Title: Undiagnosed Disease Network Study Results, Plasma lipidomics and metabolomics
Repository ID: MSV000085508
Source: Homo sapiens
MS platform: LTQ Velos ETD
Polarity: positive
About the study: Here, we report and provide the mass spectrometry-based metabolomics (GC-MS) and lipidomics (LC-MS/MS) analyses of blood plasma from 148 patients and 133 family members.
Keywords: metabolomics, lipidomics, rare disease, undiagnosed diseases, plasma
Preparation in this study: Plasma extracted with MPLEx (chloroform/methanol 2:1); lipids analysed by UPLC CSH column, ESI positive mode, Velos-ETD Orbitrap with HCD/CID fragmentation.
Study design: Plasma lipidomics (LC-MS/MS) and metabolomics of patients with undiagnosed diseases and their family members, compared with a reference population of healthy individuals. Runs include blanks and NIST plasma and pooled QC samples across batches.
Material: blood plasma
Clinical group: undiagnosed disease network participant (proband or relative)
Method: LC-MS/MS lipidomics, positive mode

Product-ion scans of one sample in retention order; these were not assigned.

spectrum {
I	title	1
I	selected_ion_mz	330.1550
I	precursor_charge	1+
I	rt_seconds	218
  (145.105 72)
  (165.114 6)
  (186.058 116)
  (207.124 10)
  (258.098 14)
  (271.191 35)
  (320.855 8)
  (330.156 999)
}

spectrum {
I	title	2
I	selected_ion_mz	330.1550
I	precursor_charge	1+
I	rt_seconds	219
  (85.109 186)
  (120.908 27)
  (123.071 22)
  (124.004 22)
  (144.990 86)
  (169.020 53)
  (186.055 142)
  (187.127 23)
  (207.022 613)
  (253.972 39)
  (255.150 31)
  (257.961 44)
  (268.196 103)
  (269.319 39)
  (270.135 33)
  (271.104 999)
  (272.160 30)
  (284.149 25)
  (311.100 48)
  (312.181 115)
  (313.077 113)
  (330.156 116)
}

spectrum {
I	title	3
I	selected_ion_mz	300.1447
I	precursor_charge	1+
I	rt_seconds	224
  (101.132 34)
  (106.119 86)
  (127.062 83)
  (142.156 30)
  (144.051 38)
  (149.048 28)
  (150.160 48)
  (164.812 43)
  (185.062 27)
  (198.210 37)
  (206.177 26)
  (240.152 57)
  (241.089 127)
  (242.297 87)
  (247.018 43)
  (254.251 113)
  (259.056 25)
  (264.311 51)
  (270.279 55)
  (282.067 582)
  (283.229 999)
  (300.142 170)
}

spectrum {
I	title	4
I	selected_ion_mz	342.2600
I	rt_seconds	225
  (84.998 212)
  (144.117 11)
  (157.081 18)
  (163.107 104)
  (181.154 200)
  (199.148 14)
  (283.204 999)
  (324.261 22)
}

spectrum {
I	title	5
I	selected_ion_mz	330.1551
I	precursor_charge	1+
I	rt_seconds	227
  (85.055 206)
  (145.035 101)
  (169.136 120)
  (185.999 209)
  (187.160 42)
  (207.170 999)
  (251.092 59)
  (252.100 61)
  (253.069 142)
  (253.957 163)
  (258.128 48)
  (268.221 189)
  (269.169 80)
  (270.145 79)
  (271.182 691)
  (272.126 158)
  (285.086 32)
  (302.806 152)
  (311.255 48)
  (312.236 144)
  (313.155 282)
  (320.878 36)
}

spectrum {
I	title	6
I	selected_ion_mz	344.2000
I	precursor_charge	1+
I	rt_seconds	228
  (148.978 29)
  (162.108 26)
  (174.223 21)
  (229.924 233)
  (231.922 129)
  (239.919 130)
  (241.917 75)
  (255.215 26)
  (265.775 26)
  (280.811 79)
  (283.246 43)
  (284.192 43)
  (285.195 76)
  (290.807 102)
  (293.270 25)
  (294.024 35)
  (302.821 34)
  (302.851 32)
  (320.855 999)
  (321.856 64)
  (330.850 572)
}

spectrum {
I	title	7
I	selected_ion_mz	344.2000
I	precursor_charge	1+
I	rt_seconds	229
  (86.122 190)
  (86.999 107)
  (93.980 92)
  (102.069 155)
  (192.127 113)
  (201.090 74)
  (225.845 149)
  (241.785 137)
  (268.295 97)
  (281.115 169)
  (284.240 496)
  (285.174 999)
  (286.188 451)
  (298.297 409)
  (300.026 65)
  (302.166 185)
  (303.023 229)
  (309.286 232)
  (316.137 93)
  (321.059 211)
  (326.262 510)
  (327.258 711)
}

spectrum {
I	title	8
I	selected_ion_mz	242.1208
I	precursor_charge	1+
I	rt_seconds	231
  (98.101 186)
  (114.087 49)
  (157.037 61)
  (163.132 49)
  (165.205 146)
  (182.102 502)
  (184.181 93)
  (192.167 116)
  (195.186 124)
  (197.055 105)
  (198.215 135)
  (200.087 275)
  (200.989 221)
  (206.182 86)
  (207.217 97)
  (210.224 263)
  (212.924 90)
  (215.193 143)
  (223.182 250)
  (224.150 959)
  (225.112 999)
  (226.044 45)
}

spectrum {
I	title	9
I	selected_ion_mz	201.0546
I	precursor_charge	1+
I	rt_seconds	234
  (70.958 94)
  (96.956 94)
  (99.088 103)
  (101.951 91)
  (113.968 363)
  (117.152 57)
  (123.094 233)
  (127.040 144)
  (132.833 72)
  (141.979 364)
  (144.985 175)
  (154.166 51)
  (155.007 84)
  (155.945 125)
  (159.174 236)
  (159.910 999)
  (165.156 278)
  (171.086 705)
  (173.040 980)
  (177.789 60)
  (182.091 271)
  (183.010 683)
}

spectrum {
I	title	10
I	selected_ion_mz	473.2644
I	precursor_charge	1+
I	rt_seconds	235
  (105.085 55)
  (109.101 78)
  (146.038 57)
  (188.217 57)
  (233.810 48)
  (271.256 62)
  (294.904 56)
  (337.289 60)
  (357.148 239)
  (371.163 329)
  (409.175 999)
  (417.081 62)
  (431.837 105)
  (432.281 57)
  (437.341 122)
  (449.849 105)
  (455.350 250)
}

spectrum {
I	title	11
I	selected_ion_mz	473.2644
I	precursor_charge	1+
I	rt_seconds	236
  (267.299 62)
  (341.318 60)
  (343.165 43)
  (353.406 77)
  (357.258 54)
  (365.330 54)
  (371.353 83)
  (377.304 78)
  (391.265 43)
  (398.778 60)
  (409.333 111)
  (413.150 101)
  (415.263 132)
  (417.109 91)
  (419.415 63)
  (427.370 75)
  (429.367 127)
  (431.906 43)
  (437.283 300)
  (441.375 64)
  (454.134 64)
  (455.357 999)
}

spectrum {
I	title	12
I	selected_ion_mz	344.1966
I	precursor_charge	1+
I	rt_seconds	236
  (119.905 36)
  (125.981 34)
  (144.103 43)
  (146.909 31)
  (186.061 40)
  (201.817 31)
  (229.924 252)
  (230.267 33)
  (231.921 120)
  (239.921 103)
  (241.919 65)
  (244.111 31)
  (280.812 97)
  (283.243 65)
  (284.196 74)
  (285.207 374)
  (290.808 92)
  (294.022 57)
  (312.891 36)
  (320.855 999)
  (321.857 47)
  (330.850 594)
}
